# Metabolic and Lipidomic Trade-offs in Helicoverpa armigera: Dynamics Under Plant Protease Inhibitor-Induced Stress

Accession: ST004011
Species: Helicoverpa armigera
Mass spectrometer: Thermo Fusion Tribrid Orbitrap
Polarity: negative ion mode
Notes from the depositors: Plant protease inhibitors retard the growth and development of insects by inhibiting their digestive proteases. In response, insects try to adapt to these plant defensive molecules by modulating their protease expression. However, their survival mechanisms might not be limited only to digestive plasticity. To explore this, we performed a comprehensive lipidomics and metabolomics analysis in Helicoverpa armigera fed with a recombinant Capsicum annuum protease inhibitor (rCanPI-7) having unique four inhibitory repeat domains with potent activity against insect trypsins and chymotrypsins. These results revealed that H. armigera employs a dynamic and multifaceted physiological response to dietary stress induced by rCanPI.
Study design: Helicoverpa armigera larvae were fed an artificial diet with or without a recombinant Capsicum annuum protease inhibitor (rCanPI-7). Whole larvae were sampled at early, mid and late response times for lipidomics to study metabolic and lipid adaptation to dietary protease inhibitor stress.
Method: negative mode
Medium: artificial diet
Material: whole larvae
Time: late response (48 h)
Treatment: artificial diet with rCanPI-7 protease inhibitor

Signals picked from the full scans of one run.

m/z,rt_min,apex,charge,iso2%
552.334,5.04,1.0e4,-,-
384.884,5.04,1.0e4,-,-
737.347,5.04,1.0e4,-,-
398.886,5.04,9.5e3,-,-
594.378,5.07,1.0e5,1,-
378.301,5.07,6.6e4,1,-
487.289,5.07,4.4e4,-,-
509.331,5.07,1.7e4,-,-
464.878,5.07,1.4e4,-,-
433.332,5.07,1.1e4,-,-
227.202,5.10,1.8e4,-,-
563.290,5.10,1.4e4,-,-
662.366,5.10,1.4e4,-,-
434.862,5.10,1.2e4,-,-
327.291,5.10,1.1e4,-,-
360.974,5.10,1.0e4,-,-
345.104,5.10,9.2e3,-,-
481.300,5.13,3.4e4,1,-
759.471,5.13,1.9e4,1,-
629.440,5.13,1.3e4,-,-
300.902,5.13,1.3e4,-,-
373.128,5.13,1.2e4,-,-
370.296,5.16,5.7e4,1,-
360.267,5.16,4.0e4,1,33
506.325,5.19,5.5e4,1,-
616.285,5.19,3.8e4,1,-
684.272,5.19,2.7e4,1,-
752.260,5.19,2.0e4,-,-
375.267,5.19,1.5e4,-,-
548.297,5.22,4.8e4,1,-
737.358,5.22,4.0e4,1,-
819.434,5.22,2.6e4,1,-
705.287,5.22,2.0e4,-,-
888.234,5.22,1.1e4,-,-
538.269,5.22,9.6e3,-,-
640.371,5.25,7.9e4,1,-
570.368,5.25,3.5e4,-,-
436.877,5.25,2.8e4,-,-
352.286,5.25,1.8e4,-,-
662.391,5.25,1.5e4,-,-
820.247,5.25,1.5e4,-,-
667.407,5.25,1.4e4,1,-
759.355,5.28,3.3e4,1,-
603.427,5.28,1.5e4,-,-
532.866,5.28,1.4e4,-,-
521.340,5.28,1.3e4,-,-
296.890,5.28,1.1e4,-,-
429.301,5.28,1.1e4,-,-
426.301,5.31,2.3e4,-,-
720.446,5.31,1.1e4,-,-
298.247,5.34,3.2e4,-,-
474.192,5.34,2.1e4,-,-
412.192,5.34,1.9e4,-,-
428.187,5.34,1.8e4,-,-
507.315,5.34,1.7e4,1,-
667.265,5.34,1.1e4,-,-
575.329,5.37,1.0e5,1,33
699.336,5.37,4.9e4,1,-
587.299,5.37,3.6e4,-,-
602.348,5.37,2.5e4,1,-
469.913,5.37,2.4e4,-,-
539.352,5.37,2.3e4,1,-
599.335,5.37,1.8e4,-,-
568.841,5.37,1.7e4,-,-
589.296,5.37,1.3e4,-,-
459.087,5.37,9.7e3,-,-
508.341,5.40,2.2e4,-,-
537.901,5.40,1.7e4,-,-
432.865,5.40,1.5e4,-,-
662.829,5.40,1.2e4,-,-
634.891,5.40,1.2e4,-,-
496.949,5.40,9.5e3,-,-
711.306,5.40,9.4e3,1,-
504.865,5.43,3.0e4,-,-
368.890,5.43,2.6e4,-,-
398.140,5.43,1.6e4,-,-
600.853,5.43,1.2e4,-,-
730.816,5.43,1.1e4,-,-
638.825,5.43,9.9e3,-,-
523.274,5.46,4.9e4,1,-
353.143,5.46,2.6e4,-,-
605.888,5.46,1.5e4,-,-
570.837,5.46,1.3e4,-,-
572.852,5.49,3.0e4,-,-
409.296,5.49,2.4e4,1,-
566.903,5.49,1.6e4,-,-
776.815,5.49,1.4e4,-,-
689.355,5.49,1.2e4,-,-
502.850,5.49,1.2e4,-,-
292.987,5.49,1.0e4,-,-
644.852,5.52,2.0e4,-,-
704.816,5.52,1.4e4,-,-
265.951,5.52,1.1e4,-,-
646.857,5.55,5.7e4,1,-
714.844,5.55,4.2e4,-,-
640.840,5.55,2.4e4,-,-
531.276,5.55,1.9e4,-,-
565.360,5.55,1.5e4,-,-
850.819,5.55,1.4e4,-,-
365.246,5.58,6.3e4,1,35
